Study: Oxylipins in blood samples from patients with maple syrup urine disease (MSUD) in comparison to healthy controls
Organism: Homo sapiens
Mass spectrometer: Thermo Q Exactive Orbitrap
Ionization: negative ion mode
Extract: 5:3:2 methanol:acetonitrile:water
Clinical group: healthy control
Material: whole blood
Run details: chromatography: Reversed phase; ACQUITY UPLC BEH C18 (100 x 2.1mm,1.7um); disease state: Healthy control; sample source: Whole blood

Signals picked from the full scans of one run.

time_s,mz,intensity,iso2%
175,169.086,2.7e6,-
175,548.263,1.8e6,-
175,670.302,1.6e6,-
176,369.174,6.0e6,4
177,267.114,1.7e6,-
178,618.307,8.8e5,-
178,173.117,2.7e6,-
179,221.082,1.1e6,-
179,448.307,4.9e6,5
179,158.975,2.4e6,-
179,112.984,2.0e6,-
179,365.197,9.9e5,-
181,327.218,4.0e6,-
181,185.118,1.1e6,-
182,267.114,2.3e6,-
182,329.234,7.5e6,2
183,349.202,1.3e6,-
183,229.144,1.8e6,-
185,596.321,1.3e6,-
185,241.144,1.2e6,-
186,239.092,5.9e6,1
186,174.955,4.3e6,-
187,311.223,8.5e5,-
188,158.975,2.3e6,-
188,508.268,1.0e6,-
188,464.302,7.5e6,6
190,185.118,1.0e6,-
192,158.975,2.1e6,-
192,315.182,1.5e6,-
193,158.975,2.2e6,-
194,311.223,8.6e5,-
196,630.307,1.7e6,8
198,548.263,2.0e6,-
199,173.117,1.4e6,-
200,189.007,9.5e5,-
200,395.244,1.6e6,2
200,134.046,2.3e6,-
201,498.290,1.3e6,-
203,239.060,1.0e7,10
203,223.028,6.8e6,9
203,185.118,2.2e6,-
203,240.058,1.4e6,6
203,224.028,8.6e5,7
203,158.974,2.1e6,-
203,311.223,1.9e6,-
204,532.269,9.7e5,-
206,243.160,1.6e6,-
206,255.631,1.2e6,-
206,512.269,9.9e5,-
208,267.114,1.7e6,-
208,449.150,1.2e6,-
208,187.133,9.1e5,-
209,311.223,2.0e6,3
210,351.218,6.7e6,2
210,158.975,2.3e6,-
212,309.208,2.6e6,2
212,267.114,1.2e6,-
212,602.312,9.8e5,-
217,353.234,2.4e6,3
218,447.135,4.1e6,3
218,309.207,1.9e6,2
219,349.202,1.9e6,-
219,604.328,1.3e6,6
221,449.150,1.4e6,-
221,448.307,2.0e7,5
221,516.294,1.5e6,6
222,328.167,1.3e6,-
222,371.173,1.2e6,-
223,351.218,8.3e6,2
223,578.310,1.0e6,-
223,459.203,2.8e6,4
223,143.107,1.2e6,-
224,293.176,2.6e6,2
224,211.134,2.5e6,-
224,580.326,2.1e6,-
224,411.239,9.3e5,-
225,604.328,1.2e6,6
225,335.223,2.1e6,3
225,257.176,1.2e6,-
226,490.258,1.2e6,-
226,492.274,3.3e6,-
226,187.133,2.6e6,-
226,283.111,8.4e5,-
228,532.268,1.6e6,-
228,448.307,6.9e6,5
228,253.145,1.2e6,-
228,580.326,1.1e6,-
229,516.274,3.1e6,4
230,459.203,7.5e6,5
230,313.239,3.6e6,3
231,194.082,1.3e6,-
231,490.258,1.1e6,-
231,538.279,9.7e5,-
231,379.249,1.7e6,-
231,267.124,7.3e6,2
231,351.218,3.4e6,2
231,167.143,1.6e6,-
231,211.134,1.3e6,-
232,494.289,2.5e6,4
232,387.287,9.3e5,-
233,431.184,1.3e7,4
233,158.974,2.8e6,-
233,421.156,1.3e6,27
233,476.279,1.1e6,-
234,379.210,1.6e6,-
234,311.223,2.8e7,2
235,516.273,2.2e6,-
235,167.107,1.2e6,-
235,371.280,1.0e6,4
237,507.224,1.5e6,6
237,582.342,1.2e6,-
238,335.223,5.5e6,2
238,309.207,2.8e6,-
239,494.289,7.2e6,4
239,478.294,3.1e6,-
240,538.279,1.3e6,14
240,492.274,2.4e6,-
240,157.122,3.8e6,-
241,313.079,1.2e6,-
242,544.305,1.3e6,6
243,116.927,3.6e6,-
243,279.197,9.9e5,-
243,115.919,1.1e6,-
245,350.211,1.4e6,-
245,480.310,1.0e6,4
246,337.239,1.0e6,-
246,285.207,9.8e5,-
247,478.294,5.2e6,2
247,158.975,2.4e6,-
247,295.228,1.4e6,-
248,269.212,2.3e6,1
248,468.333,1.8e6,6
248,516.274,1.7e6,4
248,279.233,1.5e6,-
250,534.985,9.3e5,-
250,315.254,8.9e5,-
250,339.254,1.2e6,3
252,376.226,3.2e6,2
254,315.254,1.0e6,-
256,271.228,1.6e6,-
256,171.138,3.4e6,-
257,311.223,2.9e6,2
257,512.300,1.1e6,5
257,307.159,1.0e6,29
257,255.233,2.9e6,2
257,512.321,9.4e5,5
258,295.228,1.4e7,2
258,444.333,3.8e6,4
259,294.216,1.0e6,-
260,112.984,1.2e6,-
260,317.212,3.5e6,-
260,265.148,1.8e7,4
261,319.228,7.0e6,3
262,297.153,1.7e7,4
262,470.349,5.2e6,5
262,281.249,3.8e6,2
262,538.336,1.0e6,6
262,293.212,5.6e6,-
263,498.263,2.1e6,5
263,512.299,7.6e6,5
264,449.255,1.0e6,-
265,297.243,3.1e7,2
265,365.231,1.3e6,-
266,271.228,1.1e6,-
266,112.984,1.1e6,-
267,424.247,3.1e6,3
267,319.228,5.9e6,3
269,538.315,4.2e6,5
270,588.331,3.6e6,7
270,271.228,9.6e5,-
271,524.278,1.5e6,-
271,526.315,8.5e5,-
272,564.331,1.0e7,6
272,612.331,2.5e6,8
272,556.326,9.2e5,4
272,309.174,3.2e6,-
273,450.263,2.5e6,3
274,297.243,5.7e7,2
274,378.241,3.3e7,3
274,248.080,3.9e6,-
274,158.974,2.6e6,-
274,446.229,1.6e6,3
274,365.231,1.5e6,2
275,500.278,1.2e7,5
275,734.369,1.7e6,11
275,295.228,2.0e7,-
275,588.331,1.6e7,7
276,524.278,8.3e6,5
276,311.169,4.2e7,5
276,476.278,2.9e6,-
276,279.163,1.4e6,5
276,544.268,8.8e5,5
278,564.331,4.2e7,6
278,526.315,3.7e6,5
278,353.200,1.8e6,4
278,632.318,1.6e6,7
278,554.302,1.6e6,29
278,504.309,1.5e6,5
278,319.195,1.1e6,6
278,347.259,1.4e6,3
